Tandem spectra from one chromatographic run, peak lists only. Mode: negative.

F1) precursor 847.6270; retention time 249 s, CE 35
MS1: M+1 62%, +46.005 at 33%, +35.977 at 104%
{[113.0035, 5] [151.8138, 9] [182.8848, 8] [186.2050, 8] [240.1051, 8] [255.2322, 11] [281.2467, 15] [283.2618, 10] [374.9360, 9] [705.6304, 11] [807.0659, 10] [847.6265, 100]}

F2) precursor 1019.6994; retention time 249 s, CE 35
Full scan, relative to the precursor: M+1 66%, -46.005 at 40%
{[112.9850, 26] [148.8279, 32] [164.2109, 32] [230.8847, 36] [293.2106, 100] [368.0369, 41] [450.2916, 44] [978.1848, 39]}

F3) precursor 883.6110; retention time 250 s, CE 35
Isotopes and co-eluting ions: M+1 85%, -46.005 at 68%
{[93.9239, 50] [105.0965, 51] [142.9667, 69] [157.2025, 95] [206.1148, 75] [358.0351, 93] [458.2735, 93] [693.7283, 94] [722.7980, 100]}

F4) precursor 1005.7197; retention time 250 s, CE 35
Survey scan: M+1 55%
{[111.9844, 49] [147.1362, 80] [185.0735, 75] [255.9665, 93] [309.7997, 87] [834.4142, 100]}

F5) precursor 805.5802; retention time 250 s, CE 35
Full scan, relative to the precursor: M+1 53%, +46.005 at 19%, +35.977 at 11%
{[94.1238, 6] [100.9131, 5] [100.9331, 8] [111.0808, 32] [116.8677, 7] [118.1075, 6] [127.9772, 8] [165.0399, 31] [173.0807, 22] [179.8049, 9] [207.0421, 10] [221.8588, 11] [223.0271, 35] [239.0587, 14] [247.1170, 24] [255.2321, 10] [281.2469, 52] [293.2106, 41] [319.2738, 10] [502.2843, 13] [511.3630, 22] [523.3241, 19] [627.5190, 100] [650.5766, 12] [759.6176, 40] [805.5848, 31]}

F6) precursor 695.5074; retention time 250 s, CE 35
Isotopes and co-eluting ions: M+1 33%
{[84.0812, 85] [131.9427, 89] [141.0049, 86] [194.9767, 73] [375.8110, 79] [404.2985, 91] [437.4178, 100]}

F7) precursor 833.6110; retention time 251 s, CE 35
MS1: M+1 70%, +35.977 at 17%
{[96.9162, 6] [103.0098, 6] [147.9514, 8] [193.0079, 11] [225.1108, 11] [255.2314, 19] [276.7363, 11] [281.2454, 13] [295.2254, 17] [537.2412, 13] [555.3916, 13] [669.9258, 13] [833.6115, 100]}

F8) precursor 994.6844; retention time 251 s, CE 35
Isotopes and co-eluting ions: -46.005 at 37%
{[100.9331, 28] [109.0809, 21] [153.8396, 26] [171.0652, 36] [255.2317, 100] [278.2050, 38] [379.6693, 38] [561.0562, 36] [624.4627, 42] [863.3319, 39]}

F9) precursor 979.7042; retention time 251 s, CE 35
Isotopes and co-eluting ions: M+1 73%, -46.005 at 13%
{[100.9328, 61] [107.1258, 52] [109.0423, 45] [112.8919, 53] [127.0279, 54] [160.9745, 59] [176.9854, 65] [185.8442, 61] [251.1528, 82] [255.2317, 100] [312.6941, 64] [414.2626, 77] [425.1716, 68] [482.2547, 84] [936.7021, 91]}

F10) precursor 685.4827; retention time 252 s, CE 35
{[128.1515, 29] [158.9740, 32] [186.9249, 31] [335.1181, 28] [385.2243, 25] [497.3681, 36] [508.3247, 100] [592.0837, 34] [640.4261, 51]}

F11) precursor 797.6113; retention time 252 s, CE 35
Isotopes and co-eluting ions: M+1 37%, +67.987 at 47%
{[95.9909, 3] [100.9331, 5] [105.0559, 4] [111.9965, 4] [125.0964, 25] [131.1243, 5] [136.8426, 4] [157.9689, 5] [158.9746, 11] [175.0920, 5] [187.0966, 15] [204.0429, 4] [210.2304, 6] [234.2761, 6] [255.2308, 13] [315.2520, 20] [328.8879, 7] [585.9452, 6] [648.0179, 6] [709.8879, 7] [751.5694, 9] [760.9914, 6] [797.6102, 100]}

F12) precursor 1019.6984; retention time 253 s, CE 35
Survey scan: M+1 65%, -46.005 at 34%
{[111.9883, 28] [114.9617, 28] [150.1523, 40] [157.0400, 38] [254.0763, 39] [280.0236, 42] [281.2468, 43] [291.1954, 44] [293.2090, 100] [615.1703, 56] [881.6250, 49]}

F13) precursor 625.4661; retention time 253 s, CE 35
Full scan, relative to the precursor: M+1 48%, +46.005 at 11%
{[87.0620, 24] [125.0965, 100] [158.9750, 31] [187.0965, 22] [221.1534, 31] [236.1048, 49] [255.2316, 60] [293.1746, 32] [315.0612, 82] [357.3467, 20] [362.3502, 21] [447.1583, 62] [470.9277, 25] [499.3618, 47] [579.2509, 28] [625.4659, 56]}

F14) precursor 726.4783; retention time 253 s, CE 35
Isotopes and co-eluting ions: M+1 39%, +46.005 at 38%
{[112.9856, 100] [113.9637, 29] [148.8091, 27] [183.0519, 29] [298.0756, 31] [449.9828, 29] [494.5369, 27]}

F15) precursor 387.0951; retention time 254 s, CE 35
{[74.8885, 99] [154.9680, 98] [155.8322, 96] [179.0194, 100]}

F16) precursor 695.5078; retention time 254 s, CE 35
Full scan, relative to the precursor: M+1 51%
{[84.7974, 19] [85.1550, 22] [99.2536, 20] [105.5444, 18] [106.3649, 17] [147.2821, 21] [147.2921, 31] [147.3015, 33] [147.3107, 78] [147.3204, 41] [147.3297, 28] [147.3392, 30] [173.4022, 100] [173.4118, 52] [182.7746, 18] [200.1955, 16] [205.8619, 21] [243.6452, 21] [281.2463, 21]}

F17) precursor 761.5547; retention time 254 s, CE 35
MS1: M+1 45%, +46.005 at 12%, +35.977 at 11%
{[108.9139, 12] [111.0808, 20] [166.0051, 13] [173.0806, 16] [235.1476, 15] [268.0790, 16] [724.4185, 19] [761.5549, 100]}

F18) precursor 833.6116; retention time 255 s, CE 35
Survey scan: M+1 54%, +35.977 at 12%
{[96.0669, 7] [102.0512, 8] [115.9298, 7] [125.1179, 9] [127.0894, 12] [134.1449, 8] [145.0528, 11] [147.1363, 9] [155.0312, 10] [160.0571, 9] [219.8085, 12] [251.8733, 13] [255.2303, 17] [295.2270, 15] [355.0727, 13] [477.2018, 15] [651.7427, 14] [833.6110, 100]}

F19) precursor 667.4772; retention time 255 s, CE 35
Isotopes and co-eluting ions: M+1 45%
{[113.9446, 87] [114.9032, 85] [125.9963, 91] [206.8788, 100] [303.7757, 81] [313.3896, 84] [313.7548, 73] [316.7206, 87] [332.0608, 83] [374.3797, 74] [380.3549, 79] [401.4191, 97] [591.3187, 96] [601.8962, 79] [626.0302, 92]}

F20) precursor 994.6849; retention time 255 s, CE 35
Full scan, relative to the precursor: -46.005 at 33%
{[110.0868, 46] [157.0116, 73] [160.9754, 66] [306.1653, 87] [378.7542, 78] [478.4322, 94] [557.7869, 92] [597.1033, 85] [693.0396, 88] [758.2854, 100] [863.0579, 93]}

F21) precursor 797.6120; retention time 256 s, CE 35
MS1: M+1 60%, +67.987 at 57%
{[100.9329, 8] [110.8596, 6] [112.0666, 4] [125.0963, 24] [143.0300, 5] [153.9310, 6] [162.8205, 6] [187.0968, 12] [192.2126, 7] [213.8866, 8] [228.9214, 6] [255.2316, 20] [261.1320, 8] [265.1386, 7] [315.2510, 14] [499.3614, 7] [589.9086, 6] [797.6110, 100]}

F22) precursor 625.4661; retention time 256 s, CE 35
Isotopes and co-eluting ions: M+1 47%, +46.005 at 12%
{[125.0964, 100] [175.1969, 25] [186.8121, 32] [221.1531, 31] [236.1042, 65] [255.2334, 26] [293.1747, 54] [294.9008, 31] [315.0615, 56] [387.2365, 27] [447.1584, 39] [625.4658, 46]}

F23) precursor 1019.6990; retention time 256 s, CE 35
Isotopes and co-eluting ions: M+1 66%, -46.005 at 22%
{[113.8639, 27] [159.8353, 34] [196.0171, 36] [255.2309, 42] [270.8405, 53] [288.3078, 40] [293.2104, 100] [295.2264, 89] [368.9222, 47] [435.9614, 48] [797.5204, 50] [941.0059, 47] [971.2151, 55]}

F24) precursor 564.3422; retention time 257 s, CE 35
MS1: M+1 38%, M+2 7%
{[94.3843, 3] [98.1775, 3] [107.5571, 2] [146.6767, 3] [160.4127, 2] [173.4073, 31] [195.6688, 3] [259.5542, 3] [515.6492, 3] [539.8226, 2] [564.3417, 100]}

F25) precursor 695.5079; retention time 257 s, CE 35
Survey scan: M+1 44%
{[138.8402, 63] [265.2172, 54] [281.2474, 100] [296.1902, 59] [349.8042, 49] [413.3811, 62] [432.4501, 64] [523.5347, 53] [627.1698, 66] [680.8931, 64]}

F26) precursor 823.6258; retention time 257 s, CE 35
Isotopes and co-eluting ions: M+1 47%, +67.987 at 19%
{[93.9677, 4] [98.9149, 5] [100.9330, 15] [115.9199, 7] [125.0965, 20] [158.9745, 21] [187.0968, 13] [235.0424, 8] [264.3036, 8] [281.2473, 24] [309.7639, 8] [315.2527, 11] [504.0792, 9] [596.4380, 9] [714.2022, 9] [763.5568, 9] [777.5829, 18] [823.6256, 100]}

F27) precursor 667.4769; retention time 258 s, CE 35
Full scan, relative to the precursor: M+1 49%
{[99.1307, 69] [107.8849, 78] [129.9937, 78] [148.0407, 100] [167.1957, 86] [200.9019, 84] [636.2607, 89]}

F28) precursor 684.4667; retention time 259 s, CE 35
{[99.0768, 24] [112.9848, 72] [257.1399, 25] [335.2797, 29] [505.3174, 50] [506.3206, 100] [612.8738, 25] [638.4168, 59]}

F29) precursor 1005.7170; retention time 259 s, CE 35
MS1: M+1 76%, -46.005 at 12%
{[109.0179, 59] [120.0163, 60] [130.8614, 64] [206.8294, 85] [210.1317, 76] [247.9530, 79] [259.1483, 78] [268.0618, 91] [563.1584, 91] [624.5682, 100]}

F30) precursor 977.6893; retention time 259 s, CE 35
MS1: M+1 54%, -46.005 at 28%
{[97.0472, 47] [101.9829, 49] [123.8397, 70] [240.1856, 88] [305.2107, 91] [360.3388, 88] [481.7598, 100]}

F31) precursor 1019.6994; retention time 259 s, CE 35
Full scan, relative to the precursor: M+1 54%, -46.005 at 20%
{[101.8901, 16] [104.0183, 17] [267.7250, 25] [281.2477, 48] [293.2106, 100] [295.2257, 70] [447.7736, 31] [741.1761, 25] [955.6807, 33]}

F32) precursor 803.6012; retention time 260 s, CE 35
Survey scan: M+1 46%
{[125.0963, 38] [149.0085, 4] [151.1118, 3] [162.0355, 3] [165.0398, 17] [187.0964, 21] [223.0268, 15] [239.0583, 9] [243.1222, 8] [248.1859, 3] [261.1330, 5] [261.1996, 4] [273.0196, 3] [279.2309, 16] [281.2469, 15] [290.9170, 4] [295.2261, 14] [297.2417, 17] [323.0736, 4] [329.6693, 3] [353.7504, 3] [523.3630, 8] [525.3769, 13] [539.3550, 8] [541.3724, 10] [696.3013, 4] [787.5084, 3] [803.6008, 100]}

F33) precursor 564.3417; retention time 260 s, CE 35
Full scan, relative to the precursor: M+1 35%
{[100.9329, 4] [177.7863, 5] [305.2111, 4] [310.9149, 4] [340.7752, 4] [493.7362, 4] [564.3424, 100]}

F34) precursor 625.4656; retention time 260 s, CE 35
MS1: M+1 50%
{[100.9328, 59] [221.1539, 100] [235.9764, 53] [236.1042, 80] [293.1743, 92] [315.0618, 69] [447.1587, 85] [470.0930, 59] [553.0435, 60] [555.0071, 61] [579.2525, 92] [604.6382, 68]}

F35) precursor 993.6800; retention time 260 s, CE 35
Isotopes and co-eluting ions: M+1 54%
{[136.1522, 65] [143.8341, 69] [500.3255, 100] [611.9053, 84] [639.4213, 85] [679.5267, 83] [846.3418, 92]}

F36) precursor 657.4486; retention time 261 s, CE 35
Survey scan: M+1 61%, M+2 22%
{[114.8433, 88] [140.1787, 100] [203.0155, 91] [211.0640, 95] [254.0574, 87] [620.6533, 88]}

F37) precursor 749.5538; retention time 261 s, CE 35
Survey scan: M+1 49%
{[98.9944, 6] [108.9118, 6] [113.0237, 15] [125.0964, 36] [138.8357, 8] [144.8544, 10] [183.1965, 10] [190.7854, 9] [192.0146, 9] [198.8472, 9] [220.7525, 10] [243.1227, 14] [255.2314, 14] [274.0202, 10] [499.3617, 21] [511.3235, 14] [520.8060, 11] [749.5538, 100]}

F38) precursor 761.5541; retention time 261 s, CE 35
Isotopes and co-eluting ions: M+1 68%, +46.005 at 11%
{[104.9363, 7] [111.0808, 24] [113.9188, 10] [143.8114, 10] [147.0228, 10] [211.2451, 12] [240.2910, 14] [255.1874, 13] [255.2315, 33] [261.1436, 13] [273.2698, 17] [281.2477, 19] [282.0771, 15] [468.8748, 18] [475.7106, 17] [506.2123, 16] [510.7487, 15] [576.2136, 14] [761.5552, 100]}

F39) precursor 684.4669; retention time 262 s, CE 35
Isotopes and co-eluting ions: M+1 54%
{[88.8602, 23] [112.9849, 28] [120.1549, 25] [135.1606, 24] [142.0259, 25] [230.1628, 28] [233.8538, 24] [505.3175, 37] [506.3214, 100] [638.4184, 84]}

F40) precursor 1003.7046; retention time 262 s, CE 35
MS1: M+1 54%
{[162.1279, 70] [162.1358, 76] [255.2326, 100] [295.2267, 97] [348.9439, 87] [594.1149, 88] [620.2369, 92] [801.2944, 90] [954.6201, 94]}

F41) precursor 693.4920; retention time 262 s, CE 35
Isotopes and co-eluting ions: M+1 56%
{[80.0171, 87] [81.0594, 84] [128.1459, 94] [154.0395, 82] [283.1848, 93] [322.7701, 86] [370.3059, 84] [371.6794, 80] [392.2992, 93] [430.3091, 97] [556.0038, 87] [580.5942, 92] [601.4067, 100] [647.5311, 99] [680.4033, 96]}

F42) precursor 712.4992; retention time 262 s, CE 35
{[341.9034, 80] [348.4030, 74] [437.7489, 78] [530.4852, 83] [595.9589, 100] [697.8087, 86]}

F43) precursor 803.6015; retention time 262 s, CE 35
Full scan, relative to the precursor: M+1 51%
{[100.9329, 8] [103.1064, 7] [111.0806, 10] [125.0963, 36] [126.0738, 8] [126.0999, 14] [152.0474, 9] [175.9136, 12] [187.2066, 12] [234.2899, 12] [261.1320, 15] [281.2466, 37] [293.2112, 19] [444.7860, 15] [507.6584, 16] [540.3604, 15] [627.5185, 100] [750.8960, 15] [759.6139, 61]}

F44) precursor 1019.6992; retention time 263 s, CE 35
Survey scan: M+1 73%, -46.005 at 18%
{[100.0362, 22] [100.9333, 27] [112.1369, 28] [151.0993, 37] [164.1863, 30] [222.9327, 37] [293.2106, 100] [295.2258, 62] [477.1597, 39] [485.0557, 39] [508.9390, 44] [588.0646, 41] [606.0991, 39] [607.0878, 43] [798.1177, 39] [822.7372, 35] [833.1215, 39] [846.4462, 41]}

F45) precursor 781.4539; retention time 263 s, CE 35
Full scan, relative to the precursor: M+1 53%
{[96.9481, 9] [100.9330, 80] [115.9200, 55] [120.0356, 11] [125.0150, 11] [135.8503, 12] [136.0550, 13] [158.9745, 100] [183.0434, 18] [184.8598, 18] [255.2326, 16] [264.8433, 17] [522.8803, 19] [546.7311, 18] [714.0707, 19]}

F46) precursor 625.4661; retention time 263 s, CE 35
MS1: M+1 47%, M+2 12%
{[97.9670, 43] [125.0967, 100] [140.9153, 37] [145.1363, 38] [187.0968, 68] [248.2341, 46] [255.2308, 66] [315.0603, 43] [387.2366, 80] [447.1575, 66] [499.3628, 46] [579.2558, 45] [625.4646, 44]}

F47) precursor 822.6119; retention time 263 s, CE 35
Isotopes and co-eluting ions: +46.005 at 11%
{[92.9540, 13] [95.9640, 15] [105.1289, 13] [114.0217, 15] [114.8730, 13] [125.0964, 61] [125.1217, 17] [164.9048, 18] [243.1233, 27] [281.2464, 24] [543.6270, 23] [704.2744, 22] [776.5712, 69] [822.6129, 100]}

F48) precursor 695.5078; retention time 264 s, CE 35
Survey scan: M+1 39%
{[90.0967, 86] [174.8932, 80] [180.2146, 79] [363.3258, 100] [396.1039, 86] [409.2845, 78]}

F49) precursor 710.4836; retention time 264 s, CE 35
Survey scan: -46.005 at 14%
{[83.0665, 83] [88.0734, 76] [149.8107, 85] [247.9448, 98] [277.2257, 81] [327.6894, 84] [341.9174, 100] [370.9868, 86] [390.9866, 98] [408.0287, 89] [471.5562, 83] [504.0511, 79]}

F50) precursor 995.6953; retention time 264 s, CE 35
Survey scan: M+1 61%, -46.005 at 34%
{[98.1059, 41] [100.9332, 69] [109.1293, 49] [111.0384, 66] [132.9039, 66] [169.1848, 75] [174.8111, 70] [213.7835, 77] [227.1005, 77] [444.7632, 100] [653.0580, 99]}

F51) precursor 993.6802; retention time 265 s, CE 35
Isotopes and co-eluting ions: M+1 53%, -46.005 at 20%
{[128.8365, 63] [128.9846, 72] [129.9252, 60] [141.8325, 64] [144.1237, 60] [255.2312, 86] [426.8506, 88] [472.6577, 82] [497.7599, 98] [649.4455, 83] [668.7706, 91] [794.1556, 100]}

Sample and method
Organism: Homo sapiens
MS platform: Obitrap ID-X Tribrid
Study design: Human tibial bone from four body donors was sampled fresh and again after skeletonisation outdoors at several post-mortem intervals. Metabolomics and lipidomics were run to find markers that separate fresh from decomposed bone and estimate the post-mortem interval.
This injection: material: tibial bone; method: HILIC, negative ESI, metabolomics; clinical group: deceased body donor; decomposition stage: Fresh; time: 2-10 days (fresh, pre-placement)
Project: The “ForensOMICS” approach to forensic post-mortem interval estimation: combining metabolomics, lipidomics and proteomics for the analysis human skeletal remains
